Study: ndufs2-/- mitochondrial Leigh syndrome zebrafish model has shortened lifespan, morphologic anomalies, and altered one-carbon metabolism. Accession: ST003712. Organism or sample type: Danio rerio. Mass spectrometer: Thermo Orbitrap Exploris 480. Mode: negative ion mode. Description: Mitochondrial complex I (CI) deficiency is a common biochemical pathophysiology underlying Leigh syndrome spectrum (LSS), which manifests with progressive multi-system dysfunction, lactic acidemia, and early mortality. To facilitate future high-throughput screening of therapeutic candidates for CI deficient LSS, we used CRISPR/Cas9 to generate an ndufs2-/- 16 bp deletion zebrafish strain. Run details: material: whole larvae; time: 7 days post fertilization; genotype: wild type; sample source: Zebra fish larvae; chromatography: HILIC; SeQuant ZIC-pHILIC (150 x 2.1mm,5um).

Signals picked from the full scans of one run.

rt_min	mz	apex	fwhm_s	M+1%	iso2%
12.45	362.031	6.4e5	13	-	-
12.45	294.994	4.7e5	24	-	-
12.45	258.062	2.7e5	17	-	-
12.45	198.041	2.2e5	11	-	-
12.45	199.134	1.9e5	102	-	-
12.45	418.031	1.7e5	16	-	-
12.45	228.205	1.7e5	23	-	-
12.45	401.978	1.6e5	11	-	-
12.45	327.052	1.5e5	9	-	-
12.45	1028.149	1.5e5	13	-	-
12.45	366.003	1.4e5	20	-	-
12.45	232.083	1.2e5	26	-	-
12.45	1008.143	1.2e5	10	-	-
12.47	172.062	1.2e6	14	10	-
12.47	665.091	7.8e5	11	29	-
12.47	417.994	6.8e5	10	18	-
12.47	380.030	6.6e5	13	-	-
12.47	502.014	6.3e5	16	-	-
12.47	254.982	4.4e5	13	-	-
12.47	717.045	3.6e5	13	-	-
12.47	423.040	3.5e5	14	-	-
12.47	303.050	3.4e5	13	-	-
12.47	173.010	3.4e5	24	-	-
12.47	362.019	3.3e5	13	-	-
12.47	1006.167	3.1e5	9	37	-
12.47	110.024	2.9e5	14	-	-
12.47	703.047	2.9e5	11	-	-
12.47	110.940	2.8e5	39	-	-
12.47	80.016	2.6e5	16	-	-
12.47	344.021	2.2e5	17	-	-
12.47	1044.123	2.1e5	11	41	-
12.47	293.998	2.0e5	13	-	-
12.47	146.046	1.9e5	26	-	-
12.47	226.777	1.9e5	16	-	-
12.47	984.185	1.8e5	10	58	-
12.47	242.031	1.8e5	14	-	-
12.47	725.029	1.7e5	16	-	-
12.47	214.073	1.5e5	13	-	-
12.50	320.068	1.1e6	13	-	-
12.50	151.062	3.7e5	224	-	-
12.50	177.041	1.9e5	11	-	-
12.50	280.998	1.9e5	13	-	-
12.50	122.025	1.8e5	34	-	-
12.50	129.039	1.4e5	20	-	-
12.50	354.024	1.2e5	11	-	-
12.52	128.010	2.0e6	9	-	-
12.52	320.057	1.4e6	16	-	-
12.52	241.218	7.3e5	36	-	-
12.52	119.035	5.9e5	29	-	-
12.52	723.053	5.9e5	17	-	-
12.52	302.057	5.1e5	13	-	-
12.52	302.048	4.6e5	7	-	-
12.52	535.997	4.3e5	17	-	-
12.52	328.049	3.8e5	16	-	-
12.52	147.030	2.2e5	23	-	-
12.52	425.040	2.1e5	7	-	-
12.52	162.983	2.0e5	40	-	-
12.52	360.017	1.9e5	17	-	-
12.52	372.971	1.7e5	21	-	-
12.52	189.041	1.5e5	7	-	-
12.52	238.034	1.3e5	14	-	-
12.54	364.027	6.8e5	24	-	-
12.54	185.119	2.5e5	323	-	-
12.54	402.053	2.2e5	16	-	-
12.54	709.055	2.1e5	17	-	-
12.57	192.023	1.4e6	19	22	-
12.57	111.009	1.2e6	13	6	-
12.57	101.025	1.1e6	42	-	-
12.57	117.020	1.1e6	17	-	-
12.57	112.986	8.7e5	19	-	-
12.57	152.987	4.5e5	6	-	-
12.57	124.041	4.2e5	286	-	-
12.57	297.244	4.1e5	155	-	-
12.57	134.047	2.1e5	17	-	-
12.57	729.061	1.4e5	20	-	-
12.57	85.030	1.2e5	36	-	-
12.59	128.036	1.6e6	44	-	-
12.59	137.004	5.0e5	63	-	-
12.59	724.057	1.5e5	19	-	-
12.59	91.030	1.3e5	11	-	-
12.59	424.048	1.3e5	13	-	-
12.59	270.216	1.2e5	116	-	-
12.62	145.099	7.6e5	20	7	-
12.62	233.031	1.6e5	21	-	-
12.62	197.976	1.3e5	9	-	-
12.62	483.986	1.3e5	29	-	-
12.62	761.009	1.3e5	21	-	-
12.64	101.025	8.8e5	10	-	-
12.66	121.030	6.4e5	85	-	-
12.69	192.023	1.1e6	6	-	-
12.69	406.903	6.8e5	40	20	22
12.71	119.035	4.7e5	16	-	-
12.71	122.025	1.6e5	10	-	-
12.74	117.020	8.5e5	13	-	-
12.76	195.906	1.2e6	17	13	-
12.76	208.935	7.7e5	13	-	-
12.76	192.912	4.1e5	30	-	-
12.76	273.884	4.1e5	16	14	-
12.76	210.932	3.3e5	91	-	-
12.76	350.861	3.1e5	14	32	-
